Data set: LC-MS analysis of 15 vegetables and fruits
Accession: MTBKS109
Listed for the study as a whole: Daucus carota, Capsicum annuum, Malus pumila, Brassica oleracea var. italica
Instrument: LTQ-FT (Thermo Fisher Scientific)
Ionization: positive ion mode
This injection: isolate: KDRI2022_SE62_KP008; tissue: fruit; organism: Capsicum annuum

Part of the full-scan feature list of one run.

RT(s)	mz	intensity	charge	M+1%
2795	948.480	7.5e5	1	51
2799	746.431	4.6e5	-	-
2809	994.485	1.6e6	1	50
2818	843.220	8.4e5	1	43
2833	373.222	4.9e5	-	-
2841	1372.676	4.8e6	1	70
2841	1169.523	8.5e5	1	55
2841	741.405	6.8e5	1	40
2841	721.240	5.7e5	1	32
2841	575.181	4.7e5	1	23
2841	743.420	4.5e5	1	45
2841	1204.558	3.5e5	1	65
2841	776.320	2.8e5	1	35
2845	630.260	2.1e6	1	31
2845	759.415	2.6e5	1	48
2849	948.480	1.7e6	1	50
2853	786.426	1.4e6	1	42
2853	985.447	6.3e5	1	52
2853	1002.476	5.8e5	1	49
2853	667.228	3.1e5	-	-
2857	1226.619	1.5e6	1	65
2866	449.107	4.9e6	1	23
2866	832.431	8.6e5	1	48
2866	303.050	4.7e5	1	17
2866	651.271	2.7e5	-	-
2870	581.243	9.5e5	1	27
2870	598.271	8.8e5	1	28
2870	401.180	8.7e5	1	19
2870	419.191	8.4e5	1	21
2870	1161.481	2.9e5	-	-
2877	677.338	2.1e6	1	36
2879	1101.531	1.1e7	1	56
2879	759.416	3.8e6	1	42
2879	1083.523	1.6e6	1	55
2879	613.358	1.5e6	1	37
2879	1118.559	1.2e6	1	58
2879	741.405	8.2e5	-	-
2879	635.239	6.5e5	1	28
2879	595.348	5.5e5	1	35
2879	617.229	4.0e5	-	-
2879	955.476	3.5e5	1	58
2879	467.301	3.0e5	1	27
2879	921.469	2.8e5	-	-
2879	489.182	2.7e5	1	19
2886	1210.619	9.3e6	1	63
2886	937.464	2.8e5	1	38
2886	424.204	2.7e5	2	52
2890	468.207	7.8e5	1	21
2890	743.419	3.0e5	1	46
2894	746.431	8.2e5	-	-
2894	1409.652	4.5e5	1	65
2897	575.181	7.1e5	1	26
2897	721.239	6.2e5	1	31
2897	883.293	4.3e5	1	38
2897	1204.559	3.3e5	1	62
2901	697.343	8.2e5	1	39
2901	1064.565	7.4e5	1	55
2904	1094.540	8.7e5	1	60
2906	1263.587	5.1e6	1	65
2906	753.230	1.0e6	1	26
2906	651.230	7.5e5	1	26
2906	633.223	6.4e5	1	27
2906	1245.576	3.5e5	1	66
2906	471.171	3.4e5	1	21
2906	1280.616	2.6e5	-	-
2909	591.177	9.0e5	1	24
2909	411.113	7.9e5	1	18
2909	1088.478	6.5e5	1	57
2909	1071.447	6.2e5	1	60
2909	598.271	4.6e5	-	-
2909	873.373	2.6e5	1	41
2912	488.155	4.4e5	-	-
2912	1053.438	2.9e5	1	54
2914	786.427	3.6e6	1	41
2921	721.240	3.2e6	1	30
2921	597.362	6.5e5	1	32
2923	759.416	1.1e7	1	42
2923	613.358	5.4e6	1	35
2923	741.406	2.9e6	1	43
2923	575.182	2.7e6	1	24
2923	1204.559	2.6e6	1	58
2923	595.348	1.9e6	1	35
2923	467.300	9.3e5	1	28
2923	287.237	8.6e5	1	21
2923	449.290	6.6e5	1	28
2923	269.226	6.2e5	1	25
2923	433.295	6.2e5	1	24
2923	703.230	5.9e5	1	35
2923	1041.478	4.8e5	1	52
2923	451.305	4.0e5	1	29
2923	1007.471	3.8e5	1	56
2923	415.284	3.8e5	1	31
2923	1023.466	3.4e5	1	55
2923	579.353	3.3e5	1	33
2925	1187.534	1.2e7	1	59
2925	1169.526	2.7e6	1	61
2925	905.473	3.4e5	1	50
2925	1025.479	3.0e5	1	54
2925	1151.514	2.8e5	1	55
2929	1210.628	8.7e5	1	59
